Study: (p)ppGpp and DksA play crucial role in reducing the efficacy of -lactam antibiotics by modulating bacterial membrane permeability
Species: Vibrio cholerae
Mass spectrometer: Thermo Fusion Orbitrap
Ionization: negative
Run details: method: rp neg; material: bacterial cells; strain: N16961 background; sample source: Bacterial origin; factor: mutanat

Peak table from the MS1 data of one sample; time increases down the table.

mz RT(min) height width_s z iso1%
88.9879 5.57 4.9e3 25 - -
176.9603 5.57 4.5e3 78 - -
200.9980 5.57 4.1e3 71 - -
179.9810 5.57 3.2e3 11 - -
277.9067 5.57 2.9e3 14 - -
819.3368 5.60 2.7e4 9 2 49
134.8660 5.60 1.4e4 167 - -
196.0050 5.60 1.0e4 12 - -
90.7730 5.60 5.8e3 32 - -
111.0450 5.60 5.7e3 11 - -
365.8886 5.60 5.6e3 39 - -
146.9874 5.60 4.7e3 48 - -
212.9953 5.60 4.5e3 12 - -
155.0348 5.60 4.2e3 41 - -
177.0405 5.60 3.9e3 117 - -
281.8539 5.60 3.0e3 18 - -
132.8677 5.63 3.1e4 41 - -
316.9893 5.63 2.1e4 7 - -
168.8362 5.63 1.4e4 289 - -
772.1793 5.63 1.3e4 5 - -
172.0073 5.63 1.2e4 16 - -
91.2348 5.63 6.6e3 36 - -
139.0399 5.63 6.1e3 11 - -
101.0064 5.63 5.6e3 9 - -
262.9119 5.63 4.0e3 62 - -
263.9927 5.63 4.0e3 9 - -
289.9345 5.63 3.9e3 14 - -
141.0190 5.63 3.8e3 18 - -
240.9110 5.63 3.3e3 16 - -
139.0035 5.63 2.7e3 14 - -
134.0471 5.66 3.1e4 89 - -
297.0165 5.66 1.1e4 7 - -
195.0411 5.66 8.9e3 9 - -
243.0334 5.66 6.6e3 9 - -
174.8288 5.66 4.3e3 28 - -
158.8466 5.66 4.2e3 34 - -
162.8390 5.69 3.6e4 145 - -
360.1779 5.69 1.7e4 7 - -
403.8788 5.69 4.7e3 21 - -
201.8893 5.69 4.6e3 112 - -
